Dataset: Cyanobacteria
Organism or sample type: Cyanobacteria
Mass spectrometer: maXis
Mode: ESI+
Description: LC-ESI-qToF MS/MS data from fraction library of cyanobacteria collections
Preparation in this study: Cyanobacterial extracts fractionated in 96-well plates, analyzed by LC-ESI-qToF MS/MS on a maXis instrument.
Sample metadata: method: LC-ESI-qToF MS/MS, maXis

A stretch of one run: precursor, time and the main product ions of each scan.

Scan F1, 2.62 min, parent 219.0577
217.1039 100
143.0341 66
178.9452 66
121.0630 65
196.9582 59
107.0021 51
162.9735 44
162.0056 43
135.0413 41
174.9766 41
158.1513 36
140.9949 35
163.0380 35
141.0894 35
163.0735 35
135.0135 33
159.0045 33
172.0281 33
178.0830 32
103.0564 31
128.9381 31
136.8974 31
197.9802 30
135.0945 29
143.0032 29
147.9275 28
150.9583 28
216.9453 26

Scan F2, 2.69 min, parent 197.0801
179.1055 100
135.1161 51
133.0984 49
161.0950 26
107.0832 25
180.1082 22
151.1063 19
118.0935 15
179.0690 15
122.0925 14
121.0657 14
181.0555 14
170.9723 14
130.9679 13
134.1061 13
174.9709 13
91.0514 12
137.0019 12
143.0694 12
116.9739 12
115.0536 12
129.0078 12
166.0493 12
152.0061 11
162.0986 11
180.0288 11
156.0460 11
112.1250 11

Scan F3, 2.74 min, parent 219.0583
217.1033 100
178.9493 36
162.9706 32
134.9516 25
143.0315 24
141.0538 23
175.1159 23
105.0698 22
115.0025 21
113.0372 21
171.0662 20
189.0921 20
199.0625 20
199.2166 20
179.9601 19
183.0182 19
217.0118 19
146.0745 18
187.1136 18
186.0400 18
122.9450 16
176.9587 16
180.9406 16
90.9034 16
117.9401 16
156.0586 16
201.0068 16
180.9995 15

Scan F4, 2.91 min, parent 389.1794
387.1786 100
111.8536 70
149.0252 70
211.0162 59
273.1588 58
309.1896 58
150.0257 57
379.1737 56
387.2244 56
226.1076 54
280.1218 54
373.2381 54
170.0243 53
213.0502 53
267.0600 53
371.2303 53
387.1494 53
308.9797 52
177.0938 50
325.9387 49
178.1173 47
373.1074 47
371.0961 46
129.9975 45
220.1012 45
263.1140 45
329.1690 45
179.1039 44

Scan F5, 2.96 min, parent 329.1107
171.0847 100
187.1111 86
286.3169 86
244.0959 81
299.1473 75
204.0397 74
193.1304 71
125.0678 70
224.9932 70
248.0537 70
177.9715 69
184.1184 69
311.2015 68
171.1263 66
209.0497 66
128.9539 65
201.9702 65
311.3840 65
167.0744 64
227.0872 64
251.1482 62
254.9229 62
260.0859 62
277.0799 62
179.1012 61
295.0489 61
123.1129 60
209.1217 60

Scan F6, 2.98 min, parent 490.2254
472.3052 100
273.2219 92
454.2993 78
198.0752 68
471.2734 65
315.2296 58
413.2634 54
443.1602 46
383.6581 45
470.3002 45
154.0924 44
226.0537 44
353.1459 44
261.1521 42
175.1186 42
215.1580 41
235.0109 41
487.1967 41
182.0853 40
229.0522 40
345.1597 40
453.2998 40
469.1488 40
179.1390 39
236.0155 39
268.1112 39
290.1067 38
318.8256 38

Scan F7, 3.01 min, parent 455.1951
453.2278 100
399.2521 79
237.1142 65
249.1062 63
209.0760 54
322.1311 44
416.1983 41
179.0686 41
159.1160 39
162.0535 37
453.1532 36
145.1022 35
195.1012 34
207.0977 33
376.0301 33
452.2814 33
146.1106 33
452.1926 33
206.0967 32
365.1100 32
400.2488 32
163.1114 31
173.0577 31
231.0833 31
135.0041 30
235.0940 30
260.1401 30
294.9254 30

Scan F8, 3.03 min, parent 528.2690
254.1379 100
239.1037 33
526.3676 31
425.4914 26
121.0986 25
353.1682 24
151.0461 24
159.0783 21
171.0844 21
207.0261 21
518.6693 21
440.2034 20
505.3112 20
454.3169 20
274.2350 19
162.9716 19
446.0549 19
133.0254 18
135.1125 18
204.0681 18
357.1768 18
399.1793 18
153.0555 18
196.0417 17
380.2203 17
483.2143 17
109.0950 17
175.1396 17

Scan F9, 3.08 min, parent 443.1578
211.0710 100
265.1901 87
385.2675 84
136.0395 67
263.1236 67
316.1594 67
366.2515 67
259.1645 66
169.1018 65
108.0873 63
425.2302 63
440.1868 63
234.1545 61
358.0913 61
389.7581 61
217.0857 59
365.6615 59
175.0738 58
224.0596 58
255.1100 58
155.1056 56
209.1674 56
223.1313 56
305.2276 54
323.2141 54
409.2081 54
233.0870 53
300.2285 53

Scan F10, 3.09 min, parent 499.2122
159.1134 100
223.0934 98
273.2232 98
195.0614 91
209.0864 80
453.2627 79
247.0994 78
436.2603 78
422.2662 71
217.1267 64
191.1470 63
383.1865 60
281.1216 59
179.0346 57
149.1330 55
457.2949 55
163.1470 53
180.1118 53
390.3397 53
157.1069 51
186.1310 51
189.1605 51
421.2632 51
146.1106 50
147.1177 50
189.1277 50
267.1248 50
394.0991 50

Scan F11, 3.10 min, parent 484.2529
425.2673 100
443.2385 40
151.0387 29
444.2430 22
426.2682 18
205.0832 13
187.1437 13
161.1329 13
482.3205 13
153.0529 11
407.2501 10
173.1337 9
146.9513 9
201.1593 9
170.1151 8
427.2729 8
481.2646 8
428.2173 8
154.0602 8
389.2754 8
190.1721 8
257.2238 8
469.3025 8
215.1085 8
354.1077 8
327.0138 7
189.1259 7
277.1161 7

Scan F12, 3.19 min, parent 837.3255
419.2402 100
420.2430 71
401.2291 49
402.2304 15
383.2219 13
163.1418 12
421.2488 11
327.1581 10
256.2200 10
257.2286 9
357.2041 8
163.1596 8
344.2045 8
379.6693 8
249.1134 8
188.1563 7
240.1847 7
499.3039 7
217.1969 7
179.0344 7
391.2440 7
471.2018 7
656.8171 7
722.2465 7
227.1047 6
258.2267 6
289.1379 6
303.1555 6

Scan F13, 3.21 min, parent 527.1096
252.9768 100
194.0825 36
525.2849 31
268.1371 28
467.2624 27
254.9874 26
253.0375 25
456.2275 25
441.2373 23
201.1280 23
509.1881 23
253.9756 22
431.1289 22
269.1906 21
273.2244 21
483.2670 21
505.6781 21
183.1156 20
241.1951 20
262.0918 20
524.3054 19
209.0523 19
225.0883 19
525.2418 19
255.0419 19
315.1412 19
185.1265 18
484.1923 18

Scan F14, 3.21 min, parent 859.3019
441.2229 100
442.2269 24
443.2291 10
297.2165 8
395.2201 4
315.2271 4

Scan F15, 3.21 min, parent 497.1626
419.2427 100
420.2429 32
401.2316 29
441.2236 16
447.2208 12
256.2205 11
123.0840 10
177.1651 10
450.1575 9
383.2243 8
402.2253 8
207.1922 8
159.1159 8
442.2242 8
220.1807 8
305.1453 8
301.2498 7
333.1627 7
437.2217 7
227.0779 7
287.1588 7
373.2325 7
387.7376 7
375.2394 7
463.2018 7
169.1069 7
275.1208 7
314.1776 7

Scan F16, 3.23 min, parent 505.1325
487.2125 100
273.2187 62
233.0108 40
257.2227 38
489.2200 36
487.2659 36
275.2341 35
488.2130 34
189.1291 31
187.1458 28
203.1438 26
255.2057 26
173.1301 25
245.1874 25
426.2321 24
271.2017 23
467.2780 23
177.1255 21
463.2069 20
468.2746 20
393.1359 19
261.0414 19
469.2021 19
217.1266 19
503.2927 19
186.1361 18
503.3565 18
149.1290 17

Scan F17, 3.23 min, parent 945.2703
527.2060 100
252.9747 54
441.2217 50
442.2285 24
528.2111 20
529.2050 17
527.2579 13
253.0328 12
463.2029 12
549.1904 12
254.9914 11
525.2673 10
529.2618 9
509.1961 9
147.0621 8
483.2704 8
488.2111 8
943.5111 8
195.1011 7
423.2123 7
740.3044 7
491.1771 7
264.1348 7
341.1713 7
925.4096 7
275.2277 7
395.2493 7
423.2697 7

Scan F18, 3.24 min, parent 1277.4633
441.2241 100
859.4606 34
442.2214 15
860.4671 13
862.4734 10
420.2372 8
861.4774 7
463.2011 6
303.1834 5
641.3964 5
777.3659 5
316.2371 5
903.4359 5
419.2336 5
859.9286 5
443.2327 4
483.2957 4
1183.5532 4
857.4117 4
437.2651 4
442.4523 4
389.1847 4
549.1879 4
681.2323 4
770.4025 4

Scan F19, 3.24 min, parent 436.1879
419.2431 100
401.2284 49
420.2449 32
421.2503 11
355.2249 11
383.2163 10
402.2342 10
384.2252 9
159.1159 9
175.1479 8
201.1534 8
153.0506 8
206.0509 8
189.1632 8
256.2127 7
337.2122 7
188.1547 7
434.2910 7
309.2173 7
357.2056 7
373.2365 7
219.0668 6
219.1677 6
295.0039 6
331.1826 6
133.0997 6
137.0556 6
227.1798 6

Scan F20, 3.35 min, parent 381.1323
379.2430 100
227.1137 74
367.1084 69
301.2495 65
234.1329 61
316.1590 61
149.0983 60
189.1247 60
195.1065 59
308.0775 59
347.1621 59
164.9512 57
305.1372 57
306.1387 57
363.3059 57
205.0865 55
321.1922 55
379.2751 55
260.2650 54
262.1173 53
345.1593 53
139.0051 52
157.0895 52
183.1014 51
243.1542 51
218.0974 50
228.1103 49
319.1450 49

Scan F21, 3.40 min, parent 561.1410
559.2305 100
478.6560 82
542.3130 80
559.2815 80
287.0178 75
558.2720 69
558.3395 55
519.4759 48
173.1360 44
161.1250 43
209.0492 43
288.9214 43
520.2653 42
491.3285 40
531.3478 40
547.2460 39
513.3309 38
528.3295 38
531.2928 38
251.1684 37
286.0907 37
380.2278 37
206.9858 35
307.1342 35
335.1557 35
421.1474 35
482.2585 35
541.2676 35

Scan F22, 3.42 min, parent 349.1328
217.1180 100
317.1698 24
315.1922 21
273.2148 17
218.1223 12
347.2160 11
307.2433 9
216.1060 9
299.1547 9
331.2221 8
160.1440 8
149.0529 8
285.1557 8
234.1633 7
199.0478 7
316.1896 7
187.0682 6
324.1122 6
333.1945 6
151.1242 6
233.1140 6
234.9343 6
133.0987 6
211.0679 6
307.1125 6
192.9750 6
142.1261 6
347.2536 6

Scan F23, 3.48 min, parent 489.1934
475.2676 100
273.2204 26
275.2337 25
471.2679 20
457.2520 17
175.0733 17
487.3109 16
123.1171 14
193.1522 13
165.1252 13
189.1623 13
473.2437 12
155.0634 12
476.2720 12
480.7351 12
452.2792 11
349.2156 11
119.0870 11
315.1494 11
257.2306 10
441.2474 10
365.1746 10
429.2536 10
180.0717 9
201.0914 9
259.2294 9
472.2744 9
149.1321 9

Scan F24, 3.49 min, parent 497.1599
223.0209 100
495.2306 22
297.2166 18
494.2189 15
495.2717 13
197.0558 11
224.0219 9
476.2795 9
297.1127 8
430.2639 7
494.2808 7
329.1614 6
477.2868 6
465.2215 5
185.1319 5
479.2363 5
215.0674 5
281.1175 5
257.2278 5
273.2153 5
437.2285 5
265.1349 5
275.2306 4
453.2572 4
477.2195 4

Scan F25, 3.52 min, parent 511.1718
237.0337 100
509.2587 51
509.2132 45
509.3098 41
496.2878 38
174.1325 33
480.2748 32
118.9710 31
180.0023 29
175.9199 28
289.1517 28
433.2510 28
471.2856 28
455.2705 28
429.2674 27
161.1353 27
163.1496 27
195.0678 27
227.1409 27
345.2089 27
241.1930 26
433.1881 26
146.0721 26
163.1089 26
238.0396 26
185.1335 25
201.0419 25
409.1920 25

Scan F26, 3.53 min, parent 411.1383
408.2571 100
408.2458 81
390.2310 80
333.2436 72
185.1049 71
287.2465 64
350.2054 63
392.2881 62
161.0974 61
275.2377 57
240.1849 56
297.1576 56
409.1678 56
327.2187 55
391.1814 54
133.0966 53
165.0715 53
235.1237 53
271.1628 51
357.2475 51
372.2275 51
393.2133 51
174.1325 49
203.0714 49
273.2145 49
331.0415 49
391.2838 48
193.1495 47

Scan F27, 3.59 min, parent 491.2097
455.2778 100
473.2881 92
475.2982 78
437.2657 59
273.2180 57
475.2735 54
457.2563 48
474.2905 44
456.2790 31
489.2838 29
444.2823 28
461.2867 27
476.2963 27
443.2757 25
187.1479 23
175.0734 23
411.2778 19
189.1626 19
274.2227 17
409.2662 17
149.1272 17
489.2420 17
413.2784 17
175.1486 16
257.2177 16
159.1125 15
458.2784 14
135.0803 14

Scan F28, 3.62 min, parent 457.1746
443.2755 100
425.2666 55
381.2781 26
437.2369 26
163.1463 23
191.1790 20
455.2279 15
438.2337 15
213.1574 13
439.2418 13
143.0814 12
183.0271 12
199.1462 12
363.2666 12
379.2585 12
165.0560 12
259.2381 11
259.1428 11
420.2339 11
139.1138 11
419.2308 11
189.1581 11
315.1799 11
129.0508 10
165.1353 10
249.0852 10
265.1543 10
137.0602 10

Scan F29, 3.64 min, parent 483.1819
439.2813 100
481.2542 42
273.2200 33
423.2863 25
440.2857 24
275.2344 23
149.0582 17
109.1032 12
467.2531 11
463.2438 10
462.2855 10
189.1641 9
211.0567 9
163.1443 9
419.2076 9
195.0635 9
133.0988 9
424.2865 9
480.2353 8
441.2832 8
457.2894 8
187.1425 8
219.1013 7
444.2685 7
444.3037 7
201.0883 7
400.2539 7
365.1713 7

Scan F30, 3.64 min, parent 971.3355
497.2507 100
498.2511 26
409.2733 18
453.2605 13
501.2953 9
475.2678 9
500.2507 7
480.2376 6
495.2883 6
515.3054 5
469.2538 5
483.2725 5
499.2567 4
436.2562 4
520.3107 4
927.5504 4
454.2619 4
498.3663 4
